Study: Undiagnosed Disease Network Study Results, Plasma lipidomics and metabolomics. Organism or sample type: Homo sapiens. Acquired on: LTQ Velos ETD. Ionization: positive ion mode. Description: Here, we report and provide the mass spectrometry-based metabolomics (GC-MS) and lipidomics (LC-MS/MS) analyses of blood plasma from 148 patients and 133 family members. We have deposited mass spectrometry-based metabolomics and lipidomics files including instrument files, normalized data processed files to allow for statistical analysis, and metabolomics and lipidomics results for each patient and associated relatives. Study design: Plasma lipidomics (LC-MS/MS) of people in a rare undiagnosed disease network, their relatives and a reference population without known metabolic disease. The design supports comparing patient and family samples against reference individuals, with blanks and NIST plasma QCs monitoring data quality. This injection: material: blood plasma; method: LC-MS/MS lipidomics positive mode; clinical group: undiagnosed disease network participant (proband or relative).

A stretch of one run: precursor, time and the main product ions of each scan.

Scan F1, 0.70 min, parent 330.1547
[145.143, 208]; [176.985, 102]; [181.083, 107]; [186.068, 999]; [187.174, 196]
[215.004, 129]; [244.807, 104]; [247.926, 163]; [251.988, 253]; [258.965, 133]
[269.959, 232]; [270.977, 324]; [284.333, 138]; [285.154, 133]; [288.845, 126]
[311.289, 174]; [312.107, 903]; [312.990, 291]

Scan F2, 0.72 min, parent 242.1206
[99.119, 48]; [100.090, 32]; [123.139, 101]; [154.188, 50]; [175.205, 70]
[182.092, 999]; [183.236, 140]; [184.095, 30]; [200.096, 46]; [201.145, 140]
[201.786, 94]; [206.157, 70]; [207.219, 86]; [210.169, 68]; [223.059, 502]
[224.175, 402]; [225.168, 274]; [230.108, 55]

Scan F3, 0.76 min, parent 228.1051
[142.078, 75]; [168.172, 72]; [170.181, 305]; [187.110, 175]; [200.083, 65]
[210.104, 999]; [211.235, 350]

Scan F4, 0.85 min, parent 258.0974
[107.936, 122]; [122.064, 174]; [135.025, 93]; [141.030, 238]; [158.089, 137]
[183.969, 170]; [186.133, 394]; [197.983, 169]; [198.980, 138]; [199.944, 168]
[212.256, 95]; [216.270, 254]; [217.004, 999]; [223.214, 165]; [230.288, 390]
[239.117, 701]; [240.145, 394]; [241.271, 797]

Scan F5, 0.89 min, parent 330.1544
[74.062, 144]; [145.058, 510]; [186.155, 883]; [187.086, 102]; [210.967, 192]
[225.197, 297]; [248.105, 194]; [254.023, 287]; [268.294, 116]; [269.126, 269]
[270.008, 240]; [272.334, 509]; [285.778, 138]; [288.988, 245]; [310.202, 336]
[311.254, 147]; [312.275, 814]; [313.225, 999]

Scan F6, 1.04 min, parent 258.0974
[107.076, 141]; [129.033, 143]; [133.031, 277]; [148.173, 107]; [179.131, 234]
[186.153, 653]; [197.072, 387]; [197.982, 703]; [203.918, 180]; [213.878, 180]
[216.962, 911]; [217.843, 354]; [222.183, 151]; [223.018, 128]; [226.060, 247]
[230.207, 110]; [239.234, 470]; [241.009, 999]

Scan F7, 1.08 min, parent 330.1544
[145.124, 700]; [172.059, 276]; [186.153, 999]; [210.770, 450]; [244.936, 744]
[248.017, 709]; [249.142, 269]; [252.029, 351]; [253.059, 239]; [258.140, 431]
[266.181, 230]; [268.046, 409]; [272.169, 810]; [288.983, 424]; [303.072, 271]
[311.680, 643]; [312.287, 498]; [313.199, 940]

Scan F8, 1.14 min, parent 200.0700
[103.104, 37]; [114.087, 22]; [119.141, 43]; [123.911, 129]; [140.054, 504]
[154.182, 86]; [158.065, 355]; [159.109, 999]; [182.144, 838]

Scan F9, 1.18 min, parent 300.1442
[106.098, 64]; [123.161, 35]; [124.119, 39]; [180.124, 36]; [188.064, 105]
[200.188, 54]; [201.150, 45]; [205.242, 47]; [221.154, 35]; [238.124, 151]
[240.003, 176]; [240.976, 42]; [242.187, 109]; [246.247, 55]; [256.011, 60]
[281.288, 65]; [282.005, 233]; [283.204, 999]

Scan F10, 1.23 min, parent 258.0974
[96.930, 142]; [135.036, 115]; [168.100, 75]; [171.150, 75]; [173.064, 126]
[186.031, 252]; [188.025, 194]; [197.067, 79]; [198.132, 262]; [199.176, 314]
[202.172, 227]; [211.171, 166]; [213.207, 314]; [215.060, 181]; [217.068, 334]
[222.082, 176]; [239.057, 441]; [241.150, 999]

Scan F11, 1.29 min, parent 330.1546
[73.055, 160]; [121.098, 305]; [133.146, 262]; [137.049, 210]; [183.076, 349]
[188.106, 216]; [202.189, 240]; [245.029, 535]; [248.140, 418]; [253.123, 174]
[254.023, 717]; [255.128, 243]; [272.174, 913]; [289.037, 220]; [300.056, 293]
[311.336, 766]; [312.355, 999]; [313.248, 828]

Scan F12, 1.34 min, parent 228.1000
[95.076, 114]; [140.160, 78]; [150.126, 62]; [154.033, 129]; [170.013, 554]
[186.198, 210]; [186.929, 919]; [210.165, 999]

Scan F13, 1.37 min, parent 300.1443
[81.004, 58]; [135.109, 49]; [137.014, 63]; [147.001, 71]; [168.106, 148]
[174.137, 75]; [188.007, 88]; [227.839, 52]; [238.006, 107]; [240.115, 305]
[241.201, 159]; [253.964, 134]; [256.059, 63]; [258.081, 60]; [259.153, 130]
[264.964, 64]; [282.140, 653]; [283.249, 999]

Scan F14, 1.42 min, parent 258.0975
[99.120, 98]; [104.121, 131]; [151.156, 216]; [170.196, 92]; [186.081, 384]
[197.041, 133]; [198.987, 194]; [199.908, 93]; [213.874, 173]; [215.027, 216]
[216.153, 82]; [216.976, 600]; [222.940, 238]; [226.250, 122]; [228.057, 117]
[229.113, 266]; [240.158, 599]; [241.158, 999]

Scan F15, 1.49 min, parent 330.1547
[145.136, 419]; [184.109, 196]; [186.183, 999]; [217.092, 163]; [239.017, 192]
[245.227, 198]; [248.100, 372]; [253.079, 450]; [254.008, 170]; [258.095, 574]
[268.273, 284]; [272.941, 256]; [285.095, 502]; [288.927, 802]; [311.358, 611]
[312.076, 971]; [313.213, 690]; [316.271, 251]

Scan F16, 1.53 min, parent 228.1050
[150.083, 83]; [157.051, 219]; [168.021, 349]; [170.027, 37]; [182.180, 97]
[186.159, 162]; [187.136, 371]; [205.166, 116]; [206.972, 165]; [210.251, 999]
[211.114, 816]

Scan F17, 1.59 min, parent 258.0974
[142.105, 97]; [168.102, 131]; [173.892, 149]; [185.976, 225]; [196.829, 91]
[198.013, 181]; [200.009, 566]; [200.903, 145]; [216.223, 160]; [216.954, 453]
[222.240, 74]; [226.188, 181]; [235.057, 90]; [239.155, 282]; [240.291, 999]
[241.167, 475]; [242.775, 91]; [249.159, 152]

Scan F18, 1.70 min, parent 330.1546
[135.037, 72]; [145.122, 106]; [174.864, 75]; [186.114, 999]; [197.152, 86]
[207.105, 124]; [230.248, 93]; [234.258, 69]; [245.171, 135]; [247.721, 244]
[252.974, 82]; [256.216, 118]; [269.999, 154]; [274.218, 82]; [288.906, 125]
[294.092, 118]; [312.360, 484]; [313.226, 605]

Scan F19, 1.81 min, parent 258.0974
[135.149, 186]; [171.089, 85]; [186.006, 583]; [197.158, 62]; [197.967, 278]
[199.782, 64]; [202.256, 117]; [212.147, 306]; [213.962, 98]; [215.185, 104]
[216.018, 354]; [216.979, 999]; [222.942, 96]; [230.161, 71]; [234.908, 58]
[239.234, 176]; [240.235, 467]; [241.107, 654]

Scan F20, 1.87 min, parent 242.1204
[81.108, 277]; [94.102, 130]; [106.039, 133]; [128.054, 142]; [130.175, 139]
[143.058, 153]; [153.972, 154]; [156.108, 228]; [182.105, 999]; [189.127, 171]
[197.185, 147]; [198.940, 411]; [199.967, 639]; [205.237, 138]; [219.084, 231]
[223.260, 302]; [224.230, 160]; [225.095, 645]

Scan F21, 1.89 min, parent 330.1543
[106.095, 129]; [119.158, 111]; [135.154, 151]; [146.093, 103]; [181.024, 178]
[186.066, 682]; [211.236, 157]; [244.962, 260]; [248.104, 147]; [270.247, 284]
[286.311, 177]; [287.076, 103]; [288.004, 155]; [288.910, 514]; [295.115, 253]
[302.861, 292]; [312.036, 999]; [313.231, 862]

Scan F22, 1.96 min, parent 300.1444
[135.059, 45]; [183.128, 73]; [199.233, 60]; [218.942, 87]; [220.988, 64]
[226.183, 41]; [226.955, 46]; [230.103, 64]; [238.193, 63]; [239.999, 45]
[241.094, 105]; [241.918, 120]; [244.199, 47]; [258.981, 273]; [271.727, 134]
[273.857, 71]; [282.025, 295]; [283.344, 999]

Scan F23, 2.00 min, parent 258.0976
[160.209, 189]; [168.174, 692]; [173.010, 216]; [179.227, 143]; [184.143, 213]
[186.005, 136]; [198.118, 488]; [198.869, 288]; [200.022, 245]; [201.252, 142]
[212.234, 251]; [216.026, 549]; [216.930, 731]; [227.114, 225]; [230.064, 331]
[239.095, 534]; [240.203, 999]; [241.257, 781]

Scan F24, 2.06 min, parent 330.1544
[145.069, 529]; [178.183, 132]; [186.046, 999]; [213.154, 152]; [225.023, 170]
[231.158, 160]; [243.975, 143]; [247.972, 297]; [258.064, 320]; [264.126, 166]
[269.198, 148]; [271.032, 145]; [272.968, 268]; [287.948, 127]; [288.963, 418]
[295.195, 191]; [312.242, 421]; [313.195, 388]

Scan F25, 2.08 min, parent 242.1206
[80.983, 170]; [86.103, 100]; [121.157, 140]; [145.069, 52]; [181.154, 140]
[182.144, 999]; [185.177, 50]; [185.805, 694]; [196.236, 265]; [197.152, 165]
[200.105, 469]; [201.004, 468]; [210.202, 146]; [216.134, 104]; [225.214, 631]

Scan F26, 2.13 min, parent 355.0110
[239.038, 46]; [247.182, 124]; [292.993, 426]; [295.025, 470]; [308.983, 999]
[311.106, 77]; [336.413, 46]; [337.068, 553]

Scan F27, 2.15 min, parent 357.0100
[143.081, 17]; [160.061, 6]; [229.082, 7]; [240.997, 10]; [247.092, 113]
[248.096, 7]; [252.997, 19]; [267.013, 32]; [295.009, 16]; [295.993, 13]
[296.987, 175]; [310.009, 11]; [311.003, 164]; [313.018, 13]; [338.997, 17]
[357.008, 999]

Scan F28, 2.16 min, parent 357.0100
[180.953, 20]; [241.036, 37]; [247.051, 128]; [267.136, 46]; [283.349, 23]
[293.919, 58]; [294.952, 365]; [295.980, 77]; [296.949, 424]; [297.936, 22]
[299.319, 31]; [309.966, 95]; [310.948, 999]; [311.992, 33]; [313.022, 74]
[325.375, 23]; [338.147, 109]; [339.021, 675]

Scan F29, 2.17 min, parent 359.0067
[229.095, 27]; [242.897, 77]; [247.095, 137]; [254.986, 51]; [295.334, 28]
[295.934, 94]; [296.943, 374]; [297.931, 127]; [298.988, 500]; [300.782, 38]
[311.889, 238]; [312.930, 999]; [314.023, 34]; [314.985, 80]; [339.069, 65]
[339.984, 151]; [340.994, 829]; [342.059, 207]

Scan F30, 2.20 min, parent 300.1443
[109.142, 11]; [125.117, 20]; [151.122, 24]; [168.087, 23]; [183.058, 13]
[215.255, 12]; [237.275, 18]; [240.144, 24]; [242.222, 24]; [254.137, 16]
[256.100, 70]; [258.903, 32]; [272.047, 64]; [276.745, 13]; [281.249, 14]
[282.113, 99]; [283.097, 130]; [300.140, 999]
